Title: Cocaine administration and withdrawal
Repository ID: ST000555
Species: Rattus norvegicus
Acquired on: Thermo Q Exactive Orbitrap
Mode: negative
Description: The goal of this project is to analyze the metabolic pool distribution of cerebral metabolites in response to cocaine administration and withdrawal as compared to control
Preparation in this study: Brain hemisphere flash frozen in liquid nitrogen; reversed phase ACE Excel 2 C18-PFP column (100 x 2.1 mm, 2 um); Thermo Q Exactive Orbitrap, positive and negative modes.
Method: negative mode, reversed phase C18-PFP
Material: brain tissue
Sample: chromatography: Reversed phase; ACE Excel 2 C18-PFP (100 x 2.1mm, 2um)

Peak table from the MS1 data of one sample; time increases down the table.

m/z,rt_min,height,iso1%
485.3,2.18,6.0e3,-
222.1,2.19,4.8e4,-
258.1,2.19,4.4e4,21
765.4,2.19,1.3e4,53
420.2,2.20,2.3e4,31
265.2,2.20,1.2e4,25
505.2,2.20,9.8e3,-
500.4,2.20,6.5e3,-
616.7,2.20,6.7e3,-
288.2,2.20,6.5e3,-
580.1,2.20,6.2e3,-
660.3,2.21,1.5e4,39
297.1,2.21,1.4e4,-
654.1,2.21,1.4e4,-
712.3,2.22,1.3e4,-
378.1,2.22,1.2e4,-
735.3,2.22,1.0e4,49
938.6,2.22,7.5e3,-
454.1,2.22,7.1e3,-
416.2,2.23,3.1e4,43
368.1,2.23,1.3e4,-
227.2,2.23,8.9e3,-
584.1,2.23,8.8e3,-
773.0,2.23,7.0e3,-
837.1,2.23,6.3e3,-
458.0,2.24,2.3e4,30
461.2,2.24,1.3e4,30
770.4,2.24,1.2e4,55
729.8,2.24,1.1e4,55
373.1,2.24,3.7e4,32
414.1,2.24,3.7e4,34
866.4,2.24,2.2e4,33
606.0,2.24,1.3e4,55
460.2,2.24,9.8e3,-
608.1,2.25,2.0e4,-
367.1,2.25,1.5e4,-
576.1,2.25,7.1e3,53
622.8,2.25,6.3e3,-
271.2,2.26,1.1e4,-
455.2,2.26,9.9e3,-
326.2,2.26,9.8e3,-
521.1,2.26,9.0e3,-
498.2,2.26,9.0e3,-
641.2,2.26,6.4e3,-
281.3,2.26,6.2e3,-
282.2,2.27,3.5e4,29
411.2,2.27,8.8e3,-
352.2,2.27,8.4e3,-
285.1,2.27,8.2e3,-
425.8,2.27,7.7e3,-
600.2,2.27,1.0e4,49
784.1,2.28,3.9e4,34
311.2,2.28,3.2e4,-
516.2,2.28,1.2e4,21
450.3,2.28,7.7e3,47
388.3,2.28,7.6e3,-
721.4,2.28,6.9e3,-
354.2,2.28,6.5e3,-
397.3,2.29,2.4e4,32
192.1,2.29,1.3e4,-
396.3,2.29,1.3e4,-
384.2,2.29,1.2e4,31
332.2,2.29,1.2e4,-
188.0,2.29,1.0e4,-
255.2,2.30,2.3e4,-
831.1,2.31,1.6e4,27
932.0,2.31,1.0e4,-
329.2,2.31,8.2e3,-
550.3,2.31,7.0e3,-
417.2,2.31,6.3e3,-
328.2,2.31,1.3e4,-
299.0,2.31,1.2e4,32
149.0,2.31,1.1e4,-
287.1,2.31,6.5e3,-
233.1,2.32,1.5e4,-
657.8,2.32,9.6e3,59
253.2,2.32,6.6e3,-
312.1,2.32,6.0e3,-
258.1,2.33,2.9e4,16
608.2,2.33,1.7e4,-
265.2,2.33,1.1e4,19
244.1,2.33,7.2e3,-
418.2,2.34,1.1e4,-
977.2,2.34,1.1e4,-
477.2,2.34,1.7e4,27
221.1,2.34,6.4e3,-
373.0,2.35,4.6e4,22
666.2,2.35,8.7e3,-
395.1,2.35,6.9e3,-
122.0,2.36,4.8e4,8
248.0,2.36,2.1e4,-
963.4,2.36,9.0e3,69
648.2,2.36,8.2e3,-
204.0,2.36,7.8e3,-
668.1,2.37,2.1e4,29
310.2,2.37,6.8e3,-
394.1,2.38,1.4e4,-
272.1,2.38,1.1e4,-
468.1,2.38,8.8e3,-
706.5,2.38,1.8e4,-
